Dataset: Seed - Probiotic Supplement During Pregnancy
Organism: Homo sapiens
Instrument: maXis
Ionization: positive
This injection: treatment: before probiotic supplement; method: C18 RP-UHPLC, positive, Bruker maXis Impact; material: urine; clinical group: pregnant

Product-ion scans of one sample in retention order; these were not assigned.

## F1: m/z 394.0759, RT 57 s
121.027 4
143.012 20
146.061 18
188.072 30
205.098 6
218.045 100
218.085 5
219.048 10
234.002 4
394.076 6

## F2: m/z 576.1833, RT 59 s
121.029 66
122.033 5
146.062 14
188.072 100
189.075 4
196.062 72
197.065 11
205.099 14
206.103 6
240.029 27

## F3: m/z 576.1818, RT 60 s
121.029 84
146.062 9
159.092 7
188.072 100
189.075 16
196.061 88
197.064 11
205.098 21
240.025 32
241.033 5

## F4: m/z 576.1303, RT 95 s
174.024 35
192.034 43
210.045 26
218.014 83
236.025 83
254.035 69
327.103 33
397.072 100
398.075 23
415.083 69

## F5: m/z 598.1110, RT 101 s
202.048 14
224.032 19
240.002 19
240.027 18
258.007 30
276.016 16
375.058 13
419.054 100
420.056 15
437.063 25

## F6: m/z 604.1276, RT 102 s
202.052 11
224.030 100
225.037 13
226.031 5
246.019 4
261.070 4
264.026 13
423.044 4
425.073 26
426.072 7

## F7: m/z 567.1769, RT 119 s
259.077 100
260.079 15
277.088 60
278.090 11
287.101 6
303.070 15
344.130 19
479.201 9
523.184 5
567.178 13

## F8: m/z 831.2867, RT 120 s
259.077 51
277.088 36
309.084 25
344.129 37
435.120 11
479.199 23
480.202 9
523.184 19
567.176 100
568.180 32

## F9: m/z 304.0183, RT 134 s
147.081 60
163.008 100
181.020 62
199.028 41
262.993 58

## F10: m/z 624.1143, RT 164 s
215.999 12
234.010 28
252.021 26
270.030 12
354.030 15
372.041 22
429.062 33
430.067 8
540.009 12
622.030 100

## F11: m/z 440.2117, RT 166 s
122.028 20
159.118 17
195.119 11
237.167 27
255.177 100
256.180 18
283.172 59
284.177 12
301.181 18
351.164 26

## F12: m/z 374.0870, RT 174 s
130.068 14
131.069 7
133.070 6
135.084 6
153.094 12
172.084 5
198.055 100
199.024 8
199.058 6
295.099 6

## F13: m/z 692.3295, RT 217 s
126.023 16
227.144 8
319.244 17
337.256 47
338.261 11
462.267 100
463.271 33
464.268 13
480.277 14
481.284 6

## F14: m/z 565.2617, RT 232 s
199.023 14
217.033 31
229.086 10
369.207 9
371.216 4
389.231 100
390.234 20
391.240 6
407.240 6
565.261 19

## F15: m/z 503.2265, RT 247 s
119.088 8
197.135 9
199.023 100
217.033 74
253.196 19
271.203 14
272.209 16
329.212 55
330.212 8
347.218 16

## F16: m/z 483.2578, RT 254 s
149.098 100
150.100 6
180.105 6
189.132 7
237.173 6
255.207 9
269.186 6
289.219 10
333.223 7
468.270 7

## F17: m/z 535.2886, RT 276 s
199.022 24
217.033 10
357.242 90
358.244 26
359.186 18
359.257 81
360.262 15
361.237 9
533.274 100
535.286 56

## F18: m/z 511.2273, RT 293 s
104.993 4
109.103 4
193.011 4
255.214 15
353.211 4
511.228 100

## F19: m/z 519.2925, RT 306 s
149.134 6
163.001 18
175.149 10
189.162 4
199.023 100
200.026 6
203.181 6
217.034 24
285.261 9
519.292 52

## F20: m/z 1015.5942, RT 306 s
199.023 23
217.033 3
285.261 4
517.276 4
518.276 2
519.293 100
520.296 25
521.297 5

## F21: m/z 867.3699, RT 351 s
437.193 3
453.169 100
454.172 22
455.168 12

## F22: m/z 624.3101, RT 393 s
455.990 2
477.988 4
540.007 11
558.015 3
621.947 2
622.029 79
624.307 100

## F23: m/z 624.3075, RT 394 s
393.974 3
413.978 2
455.989 4
476.000 3
477.994 5
540.009 11
558.016 3
621.418 3
622.028 100
624.306 62

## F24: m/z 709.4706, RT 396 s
709.471 100

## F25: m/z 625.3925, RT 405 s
413.972 3
414.982 3
455.983 4
475.990 3
477.995 5
540.003 16
541.010 3
622.029 100
623.038 25
625.391 22

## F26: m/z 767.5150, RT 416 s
767.512 100

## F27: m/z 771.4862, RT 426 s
771.486 100

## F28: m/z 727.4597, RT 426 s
727.461 100

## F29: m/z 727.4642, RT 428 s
133.087 2
727.461 100

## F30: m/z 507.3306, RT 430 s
145.052 3
421.222 5
507.331 100

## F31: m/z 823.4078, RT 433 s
823.299 2
823.407 100

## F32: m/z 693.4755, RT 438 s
693.372 2
693.477 100
693.616 1

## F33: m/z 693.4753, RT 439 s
216.924 1
226.955 1
693.476 100

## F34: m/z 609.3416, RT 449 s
128.956 2
607.327 46
609.340 100

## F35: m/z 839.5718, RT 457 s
80.947 4
839.567 100

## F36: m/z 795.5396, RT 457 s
795.542 100

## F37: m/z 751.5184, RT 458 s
751.403 2
751.517 100

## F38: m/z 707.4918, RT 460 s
707.491 100

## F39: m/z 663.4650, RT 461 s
663.465 100

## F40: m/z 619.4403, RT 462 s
128.957 1
337.107 1
415.975 1
455.989 2
475.988 1
477.988 3
540.004 8
558.016 2
619.439 100

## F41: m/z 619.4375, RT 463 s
331.966 4
393.976 5
415.972 4
455.988 4
457.980 6
477.994 7
540.007 21
541.027 4
558.021 6
619.439 100

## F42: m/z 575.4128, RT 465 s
509.276 5
531.259 19
532.272 5
575.410 100

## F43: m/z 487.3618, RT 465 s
263.049 20
264.050 5
319.110 54
320.116 9
375.172 87
376.177 27
377.178 3
431.235 13
432.234 3
487.361 100

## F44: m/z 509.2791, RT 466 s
453.217 10
454.222 3
509.279 100

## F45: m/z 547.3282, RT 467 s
263.049 6
319.111 25
320.117 11
375.173 100
376.179 17
431.234 34
432.243 8
487.299 11
509.280 37
510.287 6

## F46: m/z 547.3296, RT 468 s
263.047 12
319.112 36
375.173 100
376.177 26
377.178 6
431.235 31
432.239 10
487.299 13
509.281 35
510.277 6

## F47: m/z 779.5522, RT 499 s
779.549 100

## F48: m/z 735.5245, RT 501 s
735.523 100

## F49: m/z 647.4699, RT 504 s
647.365 2
647.470 100

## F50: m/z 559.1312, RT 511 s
559.131 100
559.427 2

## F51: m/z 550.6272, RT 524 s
298.350 4
550.628 100

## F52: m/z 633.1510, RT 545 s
184.891 1
223.067 2
225.068 1
287.013 2
300.061 1
343.017 1
355.077 1
357.072 3
431.090 1
633.151 100

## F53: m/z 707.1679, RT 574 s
184.893 1
225.044 1
281.052 1
284.815 2
287.010 1
355.071 2
356.070 1
357.070 1
372.104 1
707.168 100

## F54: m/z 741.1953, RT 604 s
149.047 26
207.036 20
221.087 34
281.052 67
299.064 100
300.065 27
341.020 32
355.071 25
359.028 54
415.041 39

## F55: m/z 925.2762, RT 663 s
281.053 20
299.063 25
355.073 100
356.074 29
357.070 21
359.029 20
371.103 43
372.103 21
429.090 28
430.091 24

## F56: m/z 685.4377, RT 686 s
685.328 2
685.436 100
685.529 2

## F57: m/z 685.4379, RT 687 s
685.293 1
685.438 100
